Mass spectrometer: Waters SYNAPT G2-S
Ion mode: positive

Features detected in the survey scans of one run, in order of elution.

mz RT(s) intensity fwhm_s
311.218 537 3.7e3 29
228.231 537 2.8e3 20
327.250 537 1.9e3 17
313.213 540 1.3e4 15
331.224 540 1.0e4 15
375.249 540 8.0e3 12
291.230 540 2.0e3 20
369.351 549 7.9e3 37
309.203 549 3.8e3 17
297.239 557 7.4e4 17
341.266 557 5.4e4 17
385.292 557 4.0e4 17
429.317 557 3.5e4 17
473.343 557 1.2e4 20
374.301 557 4.5e3 17
671.572 557 3.8e3 32
399.307 557 2.1e3 33
443.333 557 2.0e3 24
671.571 562 5.2e3 37
184.889 562 4.9e3 113
226.951 562 2.9e3 116
144.102 562 2.8e3 109
301.075 565 2.3e3 64
311.255 569 4.4e4 15
355.281 569 1.6e4 15
170.096 569 7.3e3 251
770.632 569 2.6e3 120
337.234 573 1.9e4 13
487.361 573 3.3e3 28
531.385 573 2.0e3 20
229.141 577 5.3e3 256
270.279 577 4.5e3 12
173.079 585 8.0e3 276
217.105 590 5.9e3 259
745.627 590 5.5e3 107
740.671 590 2.1e3 75
369.296 593 1.5e4 16
743.613 593 1.0e4 144
413.323 593 9.0e3 16
325.271 593 8.2e3 20
769.629 593 5.3e3 112
457.350 593 4.0e3 16
551.631 597 2.5e3 12
550.627 601 4.1e3 16
215.125 613 3.2e3 266
383.312 613 2.1e3 20
738.658 618 3.7e3 203
746.631 621 2.1e3 108
413.265 633 3.0e4 16
393.296 637 4.1e3 16
338.341 649 9.4e3 12
122.097 652 2.1e3 246
441.297 660 2.5e3 24
125.083 688 2.2e3 259
684.199 701 4.8e3 20
610.182 704 8.8e3 12
357.146 716 2.3e3 39
273.167 736 2.8e3 254
663.451 744 7.4e3 16
279.093 768 2.2e3 259
467.204 771 5.0e3 23
792.705 771 4.5e3 103
766.689 784 6.7e3 103
171.149 784 2.4e3 279
577.517 784 2.3e3 123
601.517 784 2.1e3 95
818.719 784 2.1e3 71
843.704 791 1.9e3 87
771.644 796 2.2e4 20
797.660 796 1.6e4 20
124.087 796 1.6e4 251
103.956 796 1.2e4 20
823.676 796 8.2e3 15
371.162 796 7.4e3 15
144.983 796 7.3e3 20
105.954 796 5.0e3 20
230.140 796 4.8e3 17
146.981 796 3.3e3 20
717.596 796 2.5e3 36
107.967 796 2.4e3 20
815.670 796 2.4e3 71
759.643 796 2.3e3 23
801.654 796 2.1e3 131
847.672 796 1.9e3 12
213.110 796 1.9e3 79
673.607 796 1.9e3 20
118.087 799 1.2e4 17
194.117 799 2.9e3 20
131.930 808 9.8e3 12
369.966 824 2.5e3 25
369.716 828 3.2e3 25
387.069 828 1.9e3 25
208.943 833 3.3e3 56
130.967 833 2.7e3 51
236.939 833 2.4e3 67
190.933 836 8.9e3 56
137.988 836 7.9e3 49
